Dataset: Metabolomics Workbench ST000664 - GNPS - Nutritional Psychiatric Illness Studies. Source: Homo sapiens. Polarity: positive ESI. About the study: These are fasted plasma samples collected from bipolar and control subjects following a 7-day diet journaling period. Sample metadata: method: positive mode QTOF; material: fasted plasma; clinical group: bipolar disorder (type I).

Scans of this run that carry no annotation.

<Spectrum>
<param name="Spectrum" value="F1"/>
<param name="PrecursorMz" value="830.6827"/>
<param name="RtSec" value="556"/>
<masses>184.074 195.036 313.276 509.414 519.441 521.460 547.462 549.475 599.503 601.518 680.617 770.541 813.664 830.693</masses>
<heights>0.083 0.071 0.018 0.031 0.047 0.063 0.016 0.017 0.233 0.120 0.035 0.022 0.061 1.000</heights>
</Spectrum>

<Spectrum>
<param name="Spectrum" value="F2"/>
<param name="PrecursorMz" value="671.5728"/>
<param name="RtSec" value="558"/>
<masses>147.118 161.133 175.145 243.211 257.225 303.234 313.283 341.302 367.345 369.351 370.351 636.596 640.637 671.576</masses>
<heights>0.039 0.042 0.044 0.026 0.025 0.048 0.024 0.023 0.050 1.000 0.024 0.103 0.026 0.651</heights>
</Spectrum>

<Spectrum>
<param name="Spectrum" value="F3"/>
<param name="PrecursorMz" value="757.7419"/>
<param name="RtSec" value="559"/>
<masses>55.057 83.086 100.113 337.241 338.246 355.257 356.255 397.289 417.313 637.538 696.587 697.585 755.311 757.743</masses>
<heights>0.011 0.038 0.474 0.048 0.049 0.006 0.009 0.006 0.007 0.008 0.015 0.169 0.010 1.000</heights>
</Spectrum>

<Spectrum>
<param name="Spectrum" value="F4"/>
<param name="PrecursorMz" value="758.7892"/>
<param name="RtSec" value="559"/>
<masses>55.057 83.087 100.113 101.116 184.074 337.243 338.247 339.251 371.056 565.078 698.595 756.111 756.306 756.346</masses>
<heights>0.026 0.063 1.000 0.161 0.761 0.068 0.101 0.039 0.138 0.036 0.260 0.019 0.020 0.020</heights>
</Spectrum>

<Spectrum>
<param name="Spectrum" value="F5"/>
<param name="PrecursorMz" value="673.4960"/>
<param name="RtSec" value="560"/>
<masses>358.334 368.339 369.357 370.353 371.346 371.361 638.616 656.586 671.426 673.504</masses>
<heights>0.157 0.022 0.022 0.036 0.026 0.024 1.000 0.030 0.010 0.035</heights>
</Spectrum>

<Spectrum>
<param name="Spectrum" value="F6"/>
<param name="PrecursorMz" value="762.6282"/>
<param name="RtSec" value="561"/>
<masses>463.377 465.394 489.395 491.409 517.424 519.439 545.456 547.472 573.485 575.499 601.520 680.622 702.606 745.635</masses>
<heights>0.220 0.559 0.049 0.286 0.121 0.184 0.241 0.154 0.214 0.063 0.163 1.000 0.048 0.092</heights>
</Spectrum>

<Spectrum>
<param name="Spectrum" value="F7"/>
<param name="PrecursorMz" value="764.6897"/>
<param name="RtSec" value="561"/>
<masses>100.113 343.260 369.348 465.390 466.398 467.401 493.422 521.457 547.460 575.494 579.536 681.635 682.627 702.602</masses>
<heights>0.236 0.324 0.107 0.247 0.299 0.298 0.203 0.117 0.126 0.205 0.321 0.108 0.854 1.000</heights>
</Spectrum>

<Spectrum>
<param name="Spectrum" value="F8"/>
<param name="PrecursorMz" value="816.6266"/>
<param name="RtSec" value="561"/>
<masses>184.074 185.077 337.240 355.249 397.291 633.546 696.587 754.549 756.608 757.579 757.609 758.570</masses>
<heights>0.128 0.013 0.085 0.013 0.019 0.013 0.269 0.041 1.000 0.014 0.032 0.049</heights>
</Spectrum>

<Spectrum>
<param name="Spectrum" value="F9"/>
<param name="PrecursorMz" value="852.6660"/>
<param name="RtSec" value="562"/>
<masses>116.968 184.073 195.036 217.020 493.392 537.483 553.463 658.646 767.600 792.519 835.771 852.667</masses>
<heights>0.053 0.011 1.000 0.023 0.012 0.012 0.011 0.102 0.012 0.016 0.011 0.724</heights>
</Spectrum>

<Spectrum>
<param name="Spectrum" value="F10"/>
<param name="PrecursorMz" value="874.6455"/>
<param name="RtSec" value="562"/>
<masses>59.064 184.077 195.034 217.018 575.467 575.494 577.519 601.520 615.491 619.466 680.622 792.618 857.701 857.747</masses>
<heights>0.013 0.013 0.035 0.500 0.019 0.018 0.014 0.028 0.015 0.014 1.000 0.011 0.025 0.025</heights>
</Spectrum>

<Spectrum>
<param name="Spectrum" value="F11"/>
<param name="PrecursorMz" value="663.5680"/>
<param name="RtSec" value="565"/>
<masses>147.117 219.210 277.218 287.272 295.229 369.350 369.379 383.332 439.217 495.268 551.330 607.398 645.667 663.566</masses>
<heights>0.011 0.013 0.028 0.016 0.098 0.193 0.012 0.011 0.021 0.059 0.079 0.095 0.045 1.000</heights>
</Spectrum>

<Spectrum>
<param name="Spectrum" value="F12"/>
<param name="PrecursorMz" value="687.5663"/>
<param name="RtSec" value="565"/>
<masses>121.099 147.119 161.136 189.157 229.194 287.269 301.210 301.225 318.209 319.227 369.352 388.360 652.604 687.567</masses>
<heights>0.014 0.016 0.022 0.014 0.018 0.013 0.014 0.037 0.019 0.174 0.509 0.021 0.022 1.000</heights>
</Spectrum>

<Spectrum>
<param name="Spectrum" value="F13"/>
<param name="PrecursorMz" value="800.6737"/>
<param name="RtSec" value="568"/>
<masses>184.073 217.017 236.237 264.268 411.049 501.387 502.496 503.404 505.423 522.522 599.506 782.736 783.650 800.669</masses>
<heights>0.022 0.027 0.028 0.182 0.025 0.021 0.166 0.029 0.045 0.021 0.108 0.872 0.028 1.000</heights>
</Spectrum>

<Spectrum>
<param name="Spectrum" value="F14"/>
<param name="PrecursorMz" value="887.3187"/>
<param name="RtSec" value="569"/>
<masses>575.500 576.501 577.527 578.548 587.464 589.475 601.516 613.468 782.740 805.546 869.698 869.726 870.726 887.308</masses>
<heights>0.548 0.586 0.259 0.150 0.154 0.148 0.220 0.141 0.272 0.181 0.138 0.199 1.000 0.615</heights>
</Spectrum>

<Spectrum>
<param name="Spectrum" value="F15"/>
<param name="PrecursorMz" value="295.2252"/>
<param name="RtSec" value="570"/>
<masses>59.062 88.937 114.952 116.969 117.972 134.979 152.989 179.146 195.037 196.042 237.084 277.219 295.229</masses>
<heights>0.014 0.015 0.018 0.617 0.014 0.062 0.035 0.025 1.000 0.041 0.979 0.075 0.038</heights>
</Spectrum>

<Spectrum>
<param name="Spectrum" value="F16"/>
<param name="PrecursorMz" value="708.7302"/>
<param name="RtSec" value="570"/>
<masses>59.062 247.235 287.276 313.279 367.340 369.353 370.358 411.327 411.366 514.529 673.577 673.602 691.626 708.735</masses>
<heights>0.104 0.037 0.030 0.029 0.130 0.331 0.028 0.044 0.029 0.033 0.046 0.104 0.089 1.000</heights>
</Spectrum>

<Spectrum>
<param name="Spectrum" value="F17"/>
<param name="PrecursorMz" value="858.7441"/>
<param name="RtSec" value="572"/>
<masses>195.038 313.274 547.472 549.487 571.473 573.485 575.503 585.451 599.502 601.516 613.473 627.540 823.680 841.686</masses>
<heights>0.084 0.040 0.814 1.000 0.050 0.131 0.545 0.071 0.088 0.075 0.041 0.041 0.075 0.450</heights>
</Spectrum>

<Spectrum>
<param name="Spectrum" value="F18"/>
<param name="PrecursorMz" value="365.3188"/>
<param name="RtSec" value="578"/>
<masses>81.071 107.092 142.079 157.103 171.126 173.128 183.122 185.039 195.038 197.128 203.053 211.146 213.155 365.320</masses>
<heights>0.037 0.036 0.033 0.100 0.045 0.045 0.034 0.119 0.074 0.052 0.305 0.070 0.034 1.000</heights>
</Spectrum>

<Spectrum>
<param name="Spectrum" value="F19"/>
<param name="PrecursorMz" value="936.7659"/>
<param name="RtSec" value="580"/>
<masses>88.077 575.501 577.514 599.492 599.514 601.522 623.503 624.504 625.512 649.517 876.713 901.717 919.726 936.759</masses>
<heights>0.019 0.103 0.015 0.017 0.011 0.017 0.032 0.048 0.118 0.011 0.011 0.022 0.062 1.000</heights>
</Spectrum>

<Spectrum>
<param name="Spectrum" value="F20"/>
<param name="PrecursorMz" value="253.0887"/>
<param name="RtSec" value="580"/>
<masses>59.063 88.937 114.952 116.968 134.979 152.989 193.005 195.037 253.091</masses>
<heights>0.406 0.035 0.031 0.794 0.067 0.031 0.012 1.000 0.101</heights>
</Spectrum>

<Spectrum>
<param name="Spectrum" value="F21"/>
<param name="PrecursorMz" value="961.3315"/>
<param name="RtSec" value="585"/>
<masses>59.062 616.489 623.521 626.510 647.473 648.509 649.522 650.505 650.525 871.713 901.668 943.701 944.733 961.320</masses>
<heights>0.112 0.099 0.099 0.265 0.135 0.101 0.641 0.526 0.304 0.117 0.477 0.122 0.427 1.000</heights>
</Spectrum>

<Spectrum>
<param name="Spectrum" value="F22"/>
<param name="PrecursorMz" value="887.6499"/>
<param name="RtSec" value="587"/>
<masses>574.490 575.503 576.506 577.518 578.523 590.484 600.504 601.519 602.521 603.535 604.540 614.482 852.719 870.723</masses>
<heights>0.029 0.538 1.000 0.025 0.045 0.019 0.039 0.030 0.085 0.020 0.042 0.036 0.028 0.294</heights>
</Spectrum>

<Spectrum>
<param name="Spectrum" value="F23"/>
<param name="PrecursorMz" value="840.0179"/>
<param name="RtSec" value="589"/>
<masses>495.437 551.505 552.491 552.514 567.432 575.501 578.514 579.526 580.522 595.467 601.518 615.892 663.634 822.737</masses>
<heights>1.000 0.487 0.165 0.247 0.230 0.224 0.151 0.568 0.438 0.173 0.142 0.144 0.158 0.167</heights>
</Spectrum>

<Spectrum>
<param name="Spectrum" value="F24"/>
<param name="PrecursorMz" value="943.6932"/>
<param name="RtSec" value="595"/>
<masses>195.036 311.244 313.274 314.277 597.486 598.487 621.489 622.484 623.503 624.500 669.485 670.488 923.711 926.727</masses>
<heights>0.306 0.085 0.197 0.083 0.545 0.977 0.103 0.218 0.445 1.000 0.082 0.315 0.091 0.462</heights>
</Spectrum>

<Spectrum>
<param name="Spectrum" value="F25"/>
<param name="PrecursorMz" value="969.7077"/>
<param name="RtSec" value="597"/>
<masses>195.037 337.276 339.294 622.495 623.502 624.508 647.503 648.505 649.516 650.522 670.491 671.500 672.506 952.751</masses>
<heights>0.970 0.128 0.076 0.131 0.598 1.000 0.383 0.782 0.199 0.458 0.086 0.079 0.157 0.498</heights>
</Spectrum>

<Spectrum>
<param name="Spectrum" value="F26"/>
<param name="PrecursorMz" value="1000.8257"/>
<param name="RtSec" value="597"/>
<masses>83.088 100.113 184.080 195.038 237.082 696.512 806.547 806.585 849.690 933.641 941.653 997.535 998.338 1000.832</masses>
<heights>0.007 0.049 0.008 0.010 0.007 0.007 0.010 0.021 0.007 0.010 0.007 0.009 0.009 1.000</heights>
</Spectrum>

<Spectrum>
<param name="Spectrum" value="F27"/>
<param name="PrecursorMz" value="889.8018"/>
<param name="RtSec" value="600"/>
<masses>313.274 575.502 576.505 577.518 578.521 590.485 601.519 602.522 603.533 604.536 615.496 616.498 854.730 872.737</masses>
<heights>0.017 0.063 0.118 0.551 1.000 0.032 0.028 0.069 0.031 0.074 0.021 0.050 0.019 0.275</heights>
</Spectrum>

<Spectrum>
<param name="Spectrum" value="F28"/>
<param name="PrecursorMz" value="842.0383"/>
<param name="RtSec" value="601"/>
<masses>231.165 481.407 507.441 521.457 523.471 535.464 545.461 551.499 569.443 575.500 577.510 743.028 825.686 825.708</masses>
<heights>0.131 0.366 0.291 0.221 0.544 0.287 0.377 0.266 0.193 1.000 0.383 0.205 0.124 0.263</heights>
</Spectrum>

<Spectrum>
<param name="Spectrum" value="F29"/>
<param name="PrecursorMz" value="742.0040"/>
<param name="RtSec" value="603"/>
<masses>467.409 524.468 576.839 576.876 577.846 659.923 659.974 706.675 739.665 742.005</masses>
<heights>0.007 0.009 0.017 0.006 0.394 0.101 0.010 0.022 0.006 1.000</heights>
</Spectrum>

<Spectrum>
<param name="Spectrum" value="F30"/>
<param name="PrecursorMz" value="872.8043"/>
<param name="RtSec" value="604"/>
<masses>572.475 573.483 574.488 575.493 576.504 577.507 597.486 598.489 599.494 600.505 601.508 603.524 837.723 855.730</masses>
<heights>0.209 0.540 0.891 1.000 0.619 0.638 0.161 0.503 0.691 0.526 0.621 0.092 0.177 0.948</heights>
</Spectrum>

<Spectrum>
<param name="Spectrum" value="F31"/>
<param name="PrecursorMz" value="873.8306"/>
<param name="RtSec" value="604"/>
<masses>572.473 573.480 574.487 575.493 576.500 577.507 578.512 598.490 599.494 600.500 601.508 602.512 838.725 856.736</masses>
<heights>0.115 0.282 0.640 0.988 0.962 0.600 0.454 0.254 0.543 0.629 0.459 0.426 0.127 1.000</heights>
</Spectrum>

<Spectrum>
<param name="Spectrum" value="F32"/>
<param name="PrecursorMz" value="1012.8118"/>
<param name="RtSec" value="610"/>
<masses>59.064 195.038 575.495 820.747 927.730 927.775 951.674 952.681 952.716 952.752 953.672 953.782 995.852 1012.815</masses>
<heights>0.087 0.091 0.050 0.050 0.383 0.059 0.043 0.259 0.158 0.085 0.119 0.043 0.083 1.000</heights>
</Spectrum>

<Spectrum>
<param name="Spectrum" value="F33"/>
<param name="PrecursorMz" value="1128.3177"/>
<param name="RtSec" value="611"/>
<masses>195.036 221.085 266.992 281.052 341.027 355.071 369.115 429.089 503.106 651.134 902.728 1068.726 1111.280 1128.316</masses>
<heights>0.009 0.023 0.009 0.041 0.025 0.111 0.012 0.125 0.046 0.010 0.010 0.012 0.038 1.000</heights>
</Spectrum>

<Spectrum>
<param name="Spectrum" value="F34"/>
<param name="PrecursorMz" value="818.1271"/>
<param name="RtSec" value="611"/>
<masses>518.532 519.443 520.536 520.554 521.445 545.430 545.454 547.473 551.494 551.530 573.485 577.523 800.787 801.691</masses>
<heights>0.948 0.718 0.428 0.486 0.867 0.283 0.707 0.723 0.847 0.389 0.997 0.318 0.616 1.000</heights>
</Spectrum>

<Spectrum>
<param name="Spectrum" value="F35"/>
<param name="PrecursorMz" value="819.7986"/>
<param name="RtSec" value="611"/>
<masses>520.451 521.453 522.461 523.469 545.457 546.449 546.472 547.471 548.476 549.486 552.502 574.490 575.503 576.506</masses>
<heights>0.188 0.541 0.461 0.710 0.231 0.259 0.261 1.000 0.313 0.424 0.325 0.290 0.773 0.185</heights>
</Spectrum>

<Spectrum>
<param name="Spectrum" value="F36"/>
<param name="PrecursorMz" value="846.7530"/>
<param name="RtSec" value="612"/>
<masses>237.222 263.238 547.467 549.482 551.021 573.482 575.497 577.513 601.513 603.529 811.712 829.722 844.039 846.746</masses>
<heights>0.052 0.128 0.698 1.000 0.054 0.793 0.789 0.062 0.646 0.105 0.092 0.416 0.071 0.446</heights>
</Spectrum>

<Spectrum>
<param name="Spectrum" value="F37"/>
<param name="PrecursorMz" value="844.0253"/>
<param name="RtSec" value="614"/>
<masses>184.072 522.443 547.474 549.483 571.469 573.498 574.493 575.484 576.522 577.498 577.544 578.513 599.504 606.549</masses>
<heights>0.408 0.306 0.940 0.392 1.000 0.361 0.241 0.843 0.402 0.885 0.241 0.563 0.644 0.247</heights>
</Spectrum>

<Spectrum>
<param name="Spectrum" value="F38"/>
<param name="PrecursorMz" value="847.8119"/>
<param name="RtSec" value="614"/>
<masses>547.470 548.473 549.484 550.487 552.508 573.485 574.487 575.500 576.502 578.520 601.517 602.520 812.719 830.728</masses>
<heights>0.493 0.691 0.781 0.974 0.184 0.727 1.000 0.663 0.915 0.152 0.401 0.719 0.114 0.467</heights>
</Spectrum>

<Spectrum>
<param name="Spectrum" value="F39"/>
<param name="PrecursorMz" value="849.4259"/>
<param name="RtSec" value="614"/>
<masses>548.474 549.480 550.488 551.494 552.497 574.490 575.495 576.501 577.509 578.512 602.519 603.522 604.527 832.732</masses>
<heights>0.300 0.582 0.896 1.000 0.567 0.575 0.970 0.986 0.730 0.515 0.256 0.403 0.282 0.272</heights>
</Spectrum>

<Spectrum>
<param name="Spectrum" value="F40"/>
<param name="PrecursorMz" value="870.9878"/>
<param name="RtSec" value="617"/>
<masses>313.272 523.473 549.489 551.500 571.472 573.485 575.497 577.522 597.485 599.501 601.521 603.535 625.516 853.724</masses>
<heights>0.183 0.331 0.447 1.000 0.210 0.620 0.536 0.160 0.887 0.388 0.088 0.181 0.122 0.651</heights>
</Spectrum>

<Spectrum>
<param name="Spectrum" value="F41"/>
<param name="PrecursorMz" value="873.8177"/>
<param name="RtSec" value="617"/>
<masses>261.222 263.238 573.486 574.489 575.499 576.503 577.517 578.519 599.500 600.504 601.520 602.519 838.734 856.741</masses>
<heights>0.096 0.123 0.469 0.608 0.857 1.000 0.377 0.490 0.724 0.995 0.303 0.495 0.218 0.987</heights>
</Spectrum>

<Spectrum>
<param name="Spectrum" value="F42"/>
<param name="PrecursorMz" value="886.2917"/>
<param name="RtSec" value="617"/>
<masses>563.505 564.508 576.497 581.832 587.498 589.511 599.499 612.511 613.889 867.833 868.759 869.749 877.718 886.295</masses>
<heights>0.511 0.727 0.138 0.684 0.130 0.220 0.165 0.213 0.346 0.385 0.146 0.189 0.576 1.000</heights>
</Spectrum>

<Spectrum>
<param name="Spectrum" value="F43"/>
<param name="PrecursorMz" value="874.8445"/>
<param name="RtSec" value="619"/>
<masses>573.487 574.490 575.497 576.505 577.510 578.521 579.524 599.503 600.506 601.509 602.522 603.524 839.739 857.749</masses>
<heights>0.175 0.511 0.729 0.858 1.000 0.653 0.682 0.274 0.830 0.999 0.177 0.211 0.146 0.789</heights>
</Spectrum>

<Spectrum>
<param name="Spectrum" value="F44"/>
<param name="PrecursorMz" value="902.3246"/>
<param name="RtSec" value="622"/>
<masses>577.516 578.521 579.525 580.527 597.862 599.500 601.514 602.517 603.529 613.890 625.516 627.526 884.768 902.320</masses>
<heights>0.116 0.084 0.140 0.096 0.618 0.077 0.131 0.092 0.125 0.342 0.077 0.067 0.082 1.000</heights>
</Spectrum>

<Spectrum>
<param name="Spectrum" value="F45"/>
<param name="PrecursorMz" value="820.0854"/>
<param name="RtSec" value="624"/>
<masses>175.158 229.202 233.225 243.209 259.241 369.348 369.364 520.457 523.472 547.458 549.474 575.506 576.489 602.529</masses>
<heights>0.209 0.174 0.131 0.112 0.162 1.000 0.484 0.229 0.164 0.570 0.302 0.189 0.138 0.106</heights>
</Spectrum>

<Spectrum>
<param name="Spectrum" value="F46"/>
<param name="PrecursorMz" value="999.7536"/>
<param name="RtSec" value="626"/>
<masses>100.115 116.968 143.116 195.036 575.500 601.521 652.541 879.736 881.770 939.725 939.767 940.746 982.715 999.751</masses>
<heights>0.091 0.058 0.027 1.000 0.038 0.028 0.040 0.085 0.027 0.083 0.154 0.028 0.028 0.812</heights>
</Spectrum>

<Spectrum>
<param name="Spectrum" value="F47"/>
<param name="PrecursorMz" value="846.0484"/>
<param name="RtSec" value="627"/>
<masses>537.481 537.513 546.552 549.487 551.502 565.515 573.484 574.474 574.485 575.488 600.502 601.522 828.683 828.807</masses>
<heights>0.860 0.437 0.449 0.383 1.000 0.298 0.740 0.280 0.280 0.395 0.307 0.266 0.240 0.240</heights>
</Spectrum>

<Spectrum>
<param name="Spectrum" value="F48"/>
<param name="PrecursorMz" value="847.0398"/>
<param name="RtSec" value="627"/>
<masses>339.287 547.476 549.486 551.501 573.485 575.501 577.530 601.515 603.536 811.695 811.725 829.699 829.722 829.756</masses>
<heights>0.044 0.542 1.000 0.170 0.915 0.787 0.151 0.483 0.068 0.036 0.036 0.070 0.100 0.058</heights>
</Spectrum>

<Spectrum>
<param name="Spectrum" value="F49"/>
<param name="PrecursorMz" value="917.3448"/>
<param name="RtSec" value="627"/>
<masses>610.903 611.879 612.882 613.889 614.895 914.403 917.340</masses>
<heights>0.032 0.185 1.000 0.765 0.115 0.027 0.747</heights>
</Spectrum>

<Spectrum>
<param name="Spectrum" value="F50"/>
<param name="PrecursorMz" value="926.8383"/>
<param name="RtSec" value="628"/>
<masses>578.522 579.524 603.532 604.537 605.541 624.503 625.511 626.521 627.526 628.534 629.543 652.537 653.538 909.781</masses>
<heights>0.318 0.285 0.415 1.000 0.987 0.189 0.327 0.434 0.620 0.178 0.253 0.188 0.242 0.803</heights>
</Spectrum>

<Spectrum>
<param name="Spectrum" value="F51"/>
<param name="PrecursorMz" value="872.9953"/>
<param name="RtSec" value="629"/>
<masses>261.222 263.237 313.274 551.502 573.486 575.500 577.518 599.502 601.520 837.696 837.723 855.741</masses>
<heights>0.025 0.026 0.026 0.101 0.288 1.000 0.205 0.712 0.161 0.014 0.020 0.312</heights>
</Spectrum>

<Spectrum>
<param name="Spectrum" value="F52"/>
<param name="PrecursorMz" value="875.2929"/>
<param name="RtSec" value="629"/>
<masses>263.238 265.253 313.274 573.487 575.500 576.505 577.514 578.519 601.515 602.521 603.533 604.535 857.758 858.760</masses>
<heights>0.061 0.040 0.040 0.038 0.990 0.428 0.896 0.417 1.000 0.467 0.129 0.064 0.134 0.124</heights>
</Spectrum>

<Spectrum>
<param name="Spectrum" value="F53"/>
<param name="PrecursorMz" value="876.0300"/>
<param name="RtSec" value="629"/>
<masses>263.237 313.274 574.490 575.499 576.502 577.514 578.517 601.515 602.518 603.536 604.534 840.750 858.759 872.981</masses>
<heights>0.096 0.056 0.077 0.691 0.920 0.657 0.828 0.728 1.000 0.125 0.263 0.093 0.436 0.073</heights>
</Spectrum>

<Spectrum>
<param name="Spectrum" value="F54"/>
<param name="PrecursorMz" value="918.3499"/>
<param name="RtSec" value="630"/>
<masses>611.910 612.885 613.889 614.898 615.516 615.896 915.402 918.346</masses>
<heights>0.050 0.314 1.000 0.316 0.018 0.027 0.031 0.698</heights>
</Spectrum>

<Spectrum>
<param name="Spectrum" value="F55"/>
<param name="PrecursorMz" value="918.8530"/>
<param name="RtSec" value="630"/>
<masses>612.886 613.890 614.895 615.896</masses>
<heights>0.098 1.000 0.456 0.034</heights>
</Spectrum>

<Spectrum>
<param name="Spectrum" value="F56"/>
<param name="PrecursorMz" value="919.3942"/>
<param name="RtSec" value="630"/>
<masses>612.885 613.890 614.893 615.899 916.401</masses>
<heights>0.080 0.699 1.000 0.109 0.015</heights>
</Spectrum>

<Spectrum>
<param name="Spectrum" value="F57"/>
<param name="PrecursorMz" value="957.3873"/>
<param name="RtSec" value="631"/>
<masses>59.063 83.087 100.113 101.117 577.510 601.515 940.796 954.779</masses>
<heights>0.454 0.074 1.000 0.063 0.056 0.062 0.044 0.050</heights>
</Spectrum>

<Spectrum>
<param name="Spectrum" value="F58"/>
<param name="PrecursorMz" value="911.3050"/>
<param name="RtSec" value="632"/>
<masses>589.534 606.846 607.854 608.856 609.866 610.873 611.876 612.878 625.519 632.630 829.705 905.719 905.756 911.302</masses>
<heights>0.015 0.181 0.198 0.176 0.144 0.103 0.074 0.061 0.011 0.011 0.029 0.011 0.149 1.000</heights>
</Spectrum>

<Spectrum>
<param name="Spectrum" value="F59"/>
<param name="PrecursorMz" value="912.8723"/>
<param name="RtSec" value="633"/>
<masses>264.267 269.225 287.236 565.516 589.515 591.532 611.499 613.515 614.620 625.516 627.532 639.533 894.862 895.769</masses>
<heights>0.056 0.067 0.106 0.083 0.055 1.000 0.075 0.248 0.079 0.279 0.069 0.091 0.421 0.249</heights>
</Spectrum>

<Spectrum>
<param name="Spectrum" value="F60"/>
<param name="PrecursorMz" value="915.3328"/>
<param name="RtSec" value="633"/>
<masses>59.063 591.538 601.504 609.867 610.872 611.875 612.879 613.893 615.534 616.532 617.545 618.553 896.870 915.329</masses>
<heights>0.015 0.018 0.027 0.033 0.380 0.433 0.268 0.094 0.048 0.022 0.042 0.025 0.018 1.000</heights>
</Spectrum>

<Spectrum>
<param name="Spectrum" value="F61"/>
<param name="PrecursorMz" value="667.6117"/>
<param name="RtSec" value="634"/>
<masses>135.118 147.117 148.120 149.128 161.131 162.136 190.169 217.191 244.216 369.350 370.355 371.359 372.362 667.615</masses>
<heights>0.018 0.025 0.016 0.017 0.029 0.025 0.020 0.021 0.032 0.229 0.894 1.000 0.482 0.433</heights>
</Spectrum>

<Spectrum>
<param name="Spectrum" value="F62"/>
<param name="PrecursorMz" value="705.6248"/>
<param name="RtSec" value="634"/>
<masses>59.063 184.074 184.093 185.067 703.333 705.631</masses>
<heights>0.325 0.042 0.009 0.019 0.018 1.000</heights>
</Spectrum>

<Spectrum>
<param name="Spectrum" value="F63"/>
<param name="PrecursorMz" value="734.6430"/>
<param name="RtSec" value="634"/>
<masses>88.077 125.001 184.073 185.080 369.351 370.362 541.358 609.245 669.344 717.694 734.646</masses>
<heights>0.354 0.012 0.222 0.008 0.064 0.011 0.013 0.028 0.014 0.015 1.000</heights>
</Spectrum>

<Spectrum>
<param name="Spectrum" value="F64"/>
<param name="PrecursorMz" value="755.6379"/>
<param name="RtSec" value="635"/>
<masses>59.065 195.033 369.362 468.414 481.444 482.362 482.383 572.478 656.506 696.495 696.556 738.581 738.626 755.639</masses>
<heights>0.186 0.046 0.034 0.047 0.015 0.015 0.015 0.017 0.027 0.009 0.018 0.117 0.047 1.000</heights>
</Spectrum>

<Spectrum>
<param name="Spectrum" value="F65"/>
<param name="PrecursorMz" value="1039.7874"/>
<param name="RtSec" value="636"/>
<masses>195.037 577.507 578.526 604.545 850.780 851.792 852.783 855.728 856.744 877.804 881.755 957.782 986.707 986.762</masses>
<heights>0.236 0.041 0.042 0.056 0.029 0.036 0.026 0.062 0.048 0.221 1.000 0.057 0.039 0.050</heights>
</Spectrum>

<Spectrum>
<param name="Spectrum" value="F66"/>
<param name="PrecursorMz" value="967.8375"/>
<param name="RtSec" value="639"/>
<masses>59.063 603.543 653.541 670.577 882.754 885.744 885.791 909.761 923.767 950.844 967.838</masses>
<heights>0.057 0.006 0.011 0.005 0.160 0.006 0.006 0.009 0.008 0.012 1.000</heights>
</Spectrum>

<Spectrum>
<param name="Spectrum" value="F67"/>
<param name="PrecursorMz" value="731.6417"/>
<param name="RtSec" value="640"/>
<masses>59.063 89.062 133.084 184.075 184.084 195.044 397.229 644.396 714.520 722.929 722.974 723.463 731.635</masses>
<heights>0.368 0.008 0.021 0.068 0.024 0.010 0.010 0.016 0.017 0.021 0.013 0.013 1.000</heights>
</Spectrum>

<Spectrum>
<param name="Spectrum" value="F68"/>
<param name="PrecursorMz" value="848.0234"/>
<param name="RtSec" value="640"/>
<masses>548.487 549.490 550.484 551.506 565.512 573.479 574.490 574.599 575.501 576.507 577.516 602.519 830.724 830.773</masses>
<heights>0.328 0.797 0.978 0.264 0.212 0.258 0.906 0.225 1.000 0.831 0.257 0.425 0.166 0.168</heights>
</Spectrum>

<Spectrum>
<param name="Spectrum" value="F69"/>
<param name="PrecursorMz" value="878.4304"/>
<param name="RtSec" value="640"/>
<masses>265.252 575.502 576.506 577.516 578.519 579.523 580.536 581.539 603.533 604.536 605.539 606.551 860.774 861.780</masses>
<heights>0.030 0.055 0.139 0.582 1.000 0.625 0.122 0.076 0.322 0.791 0.514 0.029 0.024 0.057</heights>
</Spectrum>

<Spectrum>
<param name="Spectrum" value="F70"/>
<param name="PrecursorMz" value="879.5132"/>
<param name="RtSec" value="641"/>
<masses>576.503 577.514 578.520 579.524 580.528 581.539 582.541 603.531 604.536 605.540 606.543 607.556 862.781 876.985</masses>
<heights>0.076 0.263 0.700 1.000 0.693 0.098 0.066 0.098 0.397 0.690 0.511 0.021 0.058 0.028</heights>
</Spectrum>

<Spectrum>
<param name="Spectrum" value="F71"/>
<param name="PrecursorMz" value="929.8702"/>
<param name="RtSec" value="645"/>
<masses>578.522 602.519 603.532 604.534 605.548 606.552 627.532 628.536 629.548 630.554 631.568 632.567 656.563 912.806</masses>
<heights>0.106 0.229 0.152 0.310 0.277 0.497 0.304 0.615 0.497 1.000 0.155 0.356 0.255 0.567</heights>
</Spectrum>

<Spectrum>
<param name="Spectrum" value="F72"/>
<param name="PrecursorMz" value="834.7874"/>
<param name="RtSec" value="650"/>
<masses>184.072 369.354 535.509 537.520 547.470 549.491 561.522 563.537 575.503 577.515 589.548 774.575 817.757 834.782</masses>
<heights>0.031 0.037 0.143 0.812 0.021 0.037 1.000 0.207 0.243 0.028 0.071 0.094 0.135 0.881</heights>
</Spectrum>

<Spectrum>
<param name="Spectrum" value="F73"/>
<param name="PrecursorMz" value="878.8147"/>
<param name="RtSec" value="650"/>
<masses>239.237 265.253 551.502 577.513 578.526 579.091 579.528 581.112 605.544 607.160 607.550 861.786 875.997 878.807</masses>
<heights>0.042 0.061 0.112 0.951 0.040 0.058 0.878 0.052 1.000 0.078 0.078 0.102 0.071 0.532</heights>
</Spectrum>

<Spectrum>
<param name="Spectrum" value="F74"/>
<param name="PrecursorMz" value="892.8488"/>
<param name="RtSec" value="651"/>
<masses>577.517 578.523 579.523 591.531 592.538 593.546 604.536 605.545 606.545 607.557 618.552 619.563 827.661 857.706</masses>
<heights>0.697 0.118 0.136 0.295 0.191 1.000 0.085 0.300 0.060 0.076 0.075 0.851 0.118 0.108</heights>
</Spectrum>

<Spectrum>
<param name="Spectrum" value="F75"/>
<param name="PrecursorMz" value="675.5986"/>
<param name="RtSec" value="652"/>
<masses>184.072 259.246 305.248 360.356 369.349 387.319 387.344 399.312 491.439 640.458 640.625 640.664 658.445 675.605</masses>
<heights>0.039 0.024 0.026 0.042 0.303 0.091 0.055 0.030 0.033 0.028 0.246 0.054 0.028 1.000</heights>
</Spectrum>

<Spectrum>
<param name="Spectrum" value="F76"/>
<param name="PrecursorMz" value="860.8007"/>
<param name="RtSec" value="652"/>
<masses>537.514 561.524 563.533 565.552 573.490 575.501 577.516 587.539 589.547 601.519 603.531 615.573 843.774 857.736</masses>
<heights>0.038 0.556 1.000 0.129 0.047 0.137 0.035 0.760 0.169 0.164 0.028 0.026 0.283 0.033</heights>
</Spectrum>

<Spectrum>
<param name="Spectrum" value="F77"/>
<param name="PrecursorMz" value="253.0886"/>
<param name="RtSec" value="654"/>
<masses>59.063 88.938 114.953 116.968 134.980 150.954 152.990 193.004 195.037 253.091</masses>
<heights>0.440 0.031 0.029 0.768 0.059 0.013 0.027 0.022 1.000 0.112</heights>
</Spectrum>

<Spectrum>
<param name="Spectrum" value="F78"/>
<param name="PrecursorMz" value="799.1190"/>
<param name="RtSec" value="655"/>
<masses>217.018 393.038 411.047 587.062 605.077</masses>
<heights>0.592 0.038 1.000 0.048 0.302</heights>
</Spectrum>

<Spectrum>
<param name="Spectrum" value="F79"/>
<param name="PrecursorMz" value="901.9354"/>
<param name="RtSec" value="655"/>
<masses>252.269 577.525 578.520 599.500 600.506 601.519 602.521 602.620 603.537 604.541 627.541 628.541 884.779 884.857</masses>
<heights>0.042 0.042 0.091 0.054 0.141 0.525 1.000 0.299 0.353 0.648 0.057 0.141 0.333 0.068</heights>
</Spectrum>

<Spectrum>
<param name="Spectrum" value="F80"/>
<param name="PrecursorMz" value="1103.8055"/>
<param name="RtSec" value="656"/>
<masses>195.042 217.015 803.702 909.785 953.573 1008.593 1022.590 1022.627 1040.633 1043.737 1068.672 1086.716 1086.744 1103.801</masses>
<heights>0.074 0.025 0.041 1.000 0.021 0.035 0.027 0.029 0.022 0.063 0.039 0.074 0.075 0.487</heights>
</Spectrum>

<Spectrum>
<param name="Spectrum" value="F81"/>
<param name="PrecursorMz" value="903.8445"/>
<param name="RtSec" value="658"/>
<masses>577.513 578.524 601.517 602.518 603.535 604.535 605.547 606.554 629.561 630.551 886.799 900.909</masses>
<heights>0.024 0.058 0.071 0.158 0.508 1.000 0.078 0.157 0.032 0.067 0.085 0.017</heights>
</Spectrum>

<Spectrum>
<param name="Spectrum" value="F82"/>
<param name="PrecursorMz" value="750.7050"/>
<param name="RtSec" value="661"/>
<masses>83.087 100.113 321.209 322.217 369.351 370.357 381.233 382.238 390.283 479.392 663.465 732.685 733.607 750.712</masses>
<heights>0.023 0.424 0.032 0.029 0.108 0.143 0.033 0.041 0.023 0.020 0.015 0.026 0.017 1.000</heights>
</Spectrum>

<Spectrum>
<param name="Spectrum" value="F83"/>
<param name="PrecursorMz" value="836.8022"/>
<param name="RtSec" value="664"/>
<masses>184.073 535.508 537.521 549.487 551.501 563.536 565.550 577.517 579.535 591.565 593.570 776.587 819.778</masses>
<heights>0.036 0.029 0.596 0.058 0.064 1.000 0.147 0.213 0.019 0.069 0.011 0.011 0.160</heights>
</Spectrum>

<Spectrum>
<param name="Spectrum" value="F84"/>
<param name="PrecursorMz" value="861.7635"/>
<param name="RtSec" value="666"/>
<masses>59.063 237.081 562.508 563.505 564.506 564.545 575.496 576.516 578.522 588.506 590.540 602.527 844.858 861.771</masses>
<heights>0.038 0.027 0.041 0.045 0.063 0.030 0.034 0.054 0.028 0.029 0.028 0.060 0.025 1.000</heights>
</Spectrum>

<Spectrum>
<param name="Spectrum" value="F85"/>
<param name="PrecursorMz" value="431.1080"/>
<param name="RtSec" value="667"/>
<masses>116.969 134.979 152.990 195.036 237.083 431.110</masses>
<heights>0.173 0.027 0.012 0.711 1.000 0.090</heights>
</Spectrum>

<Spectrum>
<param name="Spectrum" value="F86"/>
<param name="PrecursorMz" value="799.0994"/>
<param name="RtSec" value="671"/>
<masses>217.018 393.036 411.046 538.506 587.063 605.071 605.131 799.101</masses>
<heights>0.670 0.043 1.000 0.010 0.044 0.314 0.013 0.197</heights>
</Spectrum>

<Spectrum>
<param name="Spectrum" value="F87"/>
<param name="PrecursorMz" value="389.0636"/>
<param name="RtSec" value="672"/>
<masses>116.968 134.979 152.989 195.036 329.009 371.055 389.066</masses>
<heights>0.282 0.042 0.020 1.000 0.016 0.205 0.070</heights>
</Spectrum>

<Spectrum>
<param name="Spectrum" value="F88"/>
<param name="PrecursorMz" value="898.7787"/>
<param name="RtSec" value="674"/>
<masses>287.238 339.289 549.492 575.505 576.515 577.517 599.502 601.516 603.536 625.512 627.522 881.758 895.927 898.781</masses>
<heights>0.007 0.008 0.007 0.013 0.008 0.065 0.118 0.137 0.024 0.035 0.007 0.067 0.007 1.000</heights>
</Spectrum>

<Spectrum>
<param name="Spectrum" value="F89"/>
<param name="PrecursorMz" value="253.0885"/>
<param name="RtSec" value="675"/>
<masses>59.063 88.937 114.952 116.968 134.979 150.955 152.989 193.002 195.036 253.089</masses>
<heights>0.459 0.035 0.027 0.822 0.065 0.010 0.031 0.021 1.000 0.113</heights>
</Spectrum>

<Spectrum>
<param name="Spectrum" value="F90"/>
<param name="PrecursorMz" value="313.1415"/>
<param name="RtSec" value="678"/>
<masses>59.064 91.055 105.030 149.023 165.127 205.084 226.987 253.019 269.037 271.236 295.084 295.224 296.210 296.233</masses>
<heights>0.053 0.969 0.098 1.000 0.076 0.258 0.089 0.063 0.210 0.065 0.068 0.051 0.068 0.119</heights>
</Spectrum>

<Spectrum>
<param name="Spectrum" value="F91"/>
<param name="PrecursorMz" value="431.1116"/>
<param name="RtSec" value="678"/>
<masses>116.968 134.980 152.989 195.036 237.083 431.113</masses>
<heights>0.188 0.041 0.014 0.697 1.000 0.100</heights>
</Spectrum>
